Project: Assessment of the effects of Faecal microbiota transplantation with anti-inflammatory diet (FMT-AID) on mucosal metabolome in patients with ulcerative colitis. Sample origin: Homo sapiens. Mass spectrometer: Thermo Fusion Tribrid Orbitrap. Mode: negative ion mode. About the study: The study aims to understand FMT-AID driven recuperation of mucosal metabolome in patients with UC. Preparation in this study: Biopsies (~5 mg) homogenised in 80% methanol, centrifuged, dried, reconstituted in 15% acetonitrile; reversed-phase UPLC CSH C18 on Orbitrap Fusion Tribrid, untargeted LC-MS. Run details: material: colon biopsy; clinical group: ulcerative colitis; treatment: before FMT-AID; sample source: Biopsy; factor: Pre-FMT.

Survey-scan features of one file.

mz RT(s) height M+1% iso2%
259.010 733 1.1e4 - -
498.848 733 9.7e3 - -
314.055 733 9.5e3 - -
247.065 733 9.2e3 - -
231.553 733 8.5e3 - -
566.835 733 7.9e3 - -
164.998 734 1.1e4 - -
243.890 734 1.1e4 - -
112.972 734 1.0e4 - -
349.907 734 9.3e3 - -
164.072 734 9.3e3 - -
197.963 734 7.4e3 - -
238.932 736 4.1e4 - -
228.960 736 3.9e4 - -
258.021 736 1.5e4 - -
284.878 736 1.4e4 - -
203.499 736 1.4e4 - -
178.963 736 8.1e3 - -
327.233 736 6.9e3 - -
150.983 738 2.3e4 - -
207.968 738 1.9e4 - -
216.922 738 1.0e4 - -
236.928 738 7.7e3 - -
215.922 740 7.9e4 - -
91.012 740 3.4e4 - -
185.911 740 2.1e4 - -
188.903 740 1.6e4 - -
282.029 740 1.1e4 - -
130.957 740 8.3e3 - -
253.919 742 1.4e4 - -
351.905 742 1.4e4 - -
240.929 742 1.3e4 - -
174.002 742 1.0e4 - -
296.890 742 8.9e3 - -
174.926 742 7.6e3 - -
339.878 743 1.3e4 - -
292.462 743 9.5e3 - -
116.931 743 8.7e3 - -
119.947 745 7.3e4 - -
130.087 745 4.2e4 - -
121.944 745 2.5e4 - -
136.863 745 1.4e4 - -
226.996 747 1.4e4 - -
233.861 747 1.4e4 - -
174.960 747 1.0e4 - -
195.953 747 9.3e3 - -
316.532 747 8.6e3 - -
177.903 747 7.4e3 - -
357.922 747 6.7e3 - -
104.954 749 6.1e4 - -
211.918 749 5.7e4 - -
279.867 749 1.5e4 - -
222.947 749 1.0e4 - -
221.082 749 7.2e3 - -
169.087 749 6.6e3 - -
92.928 750 2.5e4 - -
180.900 750 2.0e4 - -
257.007 750 1.5e4 - -
329.849 750 1.2e4 - -
131.951 750 1.1e4 - -
136.932 750 8.0e3 - -
358.861 750 6.9e3 - -
232.915 752 6.1e4 - -
219.952 752 2.7e4 - -
317.831 752 2.5e4 - -
193.952 752 2.3e4 - -
438.567 752 1.8e4 - -
271.929 752 1.7e4 - -
213.915 752 1.7e4 - -
324.529 752 1.3e4 - -
213.880 752 1.0e4 - -
299.924 752 1.0e4 - -
305.018 752 9.6e3 - -
235.858 752 8.2e3 - -
289.896 752 7.9e3 - -
236.858 752 6.8e3 - -
112.999 754 1.5e4 - -
127.870 754 1.1e4 - -
261.940 754 8.0e3 - -
271.835 754 7.9e3 - -
290.874 754 7.7e3 - -
323.029 754 7.3e3 - -
157.863 754 6.8e3 - -
222.886 754 6.5e3 - -
136.892 756 3.8e4 - -
289.934 756 1.7e4 - -
136.964 756 1.5e4 - -
547.957 756 1.5e4 - -
146.983 756 1.0e4 - -
207.015 756 9.5e3 - -
136.910 756 8.2e3 - -
201.889 758 2.6e4 - -
259.816 758 2.0e4 - -
203.886 758 1.7e4 - -
170.944 758 1.4e4 - -
164.836 758 1.2e4 - -
280.104 758 9.5e3 - -
143.935 758 8.8e3 - -
267.072 758 8.5e3 - -
194.046 758 7.1e3 - -
256.846 758 6.7e3 - -
219.845 759 6.1e4 - -
166.924 759 5.3e4 - -
177.957 759 3.2e4 - -
169.833 759 2.8e4 - -
234.912 759 2.0e4 - -
94.925 759 2.0e4 - -
458.078 759 1.7e4 - -
171.832 759 1.1e4 - -
281.864 759 1.1e4 - -
189.871 759 1.0e4 - -
128.878 759 7.2e3 - -
132.868 761 7.4e4 - -
255.822 761 5.9e4 - -
267.848 761 5.5e4 - -
91.013 761 4.0e4 - -
134.866 761 3.0e4 - -
174.887 761 2.3e4 - -
209.834 761 1.4e4 - -
121.904 761 1.1e4 - -
174.981 761 7.3e3 - -
138.980 763 2.3e4 - -
170.871 763 1.9e4 - -
154.898 763 1.5e4 - -
269.845 763 1.0e4 - -
269.838 763 9.5e3 - -
155.866 763 9.2e3 - -
333.043 763 9.0e3 - -
174.002 763 8.2e3 - -
134.865 765 4.4e4 - -
187.874 765 1.4e4 - -
126.881 765 9.7e3 - -
155.035 765 7.5e3 - -
137.036 765 5.5e3 - -
265.851 766 7.2e4 - -
215.869 766 6.5e4 - -
207.837 766 5.2e4 - -
163.897 766 5.1e4 - -
221.843 766 4.0e4 - -
136.863 766 2.1e4 - -
125.873 766 1.8e4 - -
361.872 766 8.5e3 - -
182.897 766 7.9e3 - -
112.004 766 7.1e3 - -
205.840 768 4.9e4 - -
167.837 768 3.6e4 - -
160.842 768 3.4e4 - -
162.839 768 3.1e4 - -
153.868 768 1.7e4 - -
165.894 768 1.6e4 - -
171.832 768 1.1e4 - -
223.840 768 7.9e3 - -
257.819 770 5.9e4 - -
325.537 770 1.7e4 - -
279.857 770 1.4e4 - -
135.895 770 1.3e4 - -
185.875 770 9.1e3 - -
281.854 770 8.3e3 - -
91.005 772 4.7e4 - -
315.833 772 3.2e4 - -
119.907 772 3.1e4 - -
172.868 772 1.2e4 - -
229.012 772 9.2e3 - -
137.899 772 8.0e3 - -
146.923 774 2.9e4 - -
667.093 774 1.9e4 - -
176.884 774 8.3e3 - -
476.558 774 8.2e3 - -
168.030 774 7.9e3 - -
90.994 775 4.1e4 - -
221.010 775 1.3e4 - -
297.862 775 7.8e3 - -
149.045 775 6.0e3 - -
217.866 777 4.5e4 - -
91.013 777 4.0e4 - -
231.881 777 8.8e3 - -
147.066 777 6.2e3 - -
627.123 779 8.6e3 - -
89.033 781 1.2e4 - -
143.935 782 1.1e4 - -
89.026 782 1.0e4 - -
280.104 782 7.0e3 - -
205.087 782 6.4e3 - -
375.844 782 5.9e3 - -
146.923 784 2.8e4 - -
112.999 784 1.7e4 - -
489.572 784 1.3e4 - -
197.808 784 9.7e3 - -
160.044 786 8.9e3 - -
485.563 786 8.6e3 - -
139.040 786 8.4e3 - -
198.041 788 8.4e3 - -
344.040 788 6.8e3 - -
170.944 790 9.7e3 - -
131.951 790 6.5e3 - -
148.939 790 6.0e3 - -
112.972 791 9.2e3 - -
133.014 791 7.6e3 - -
238.871 795 6.4e3 - -
172.061 795 5.5e3 - -
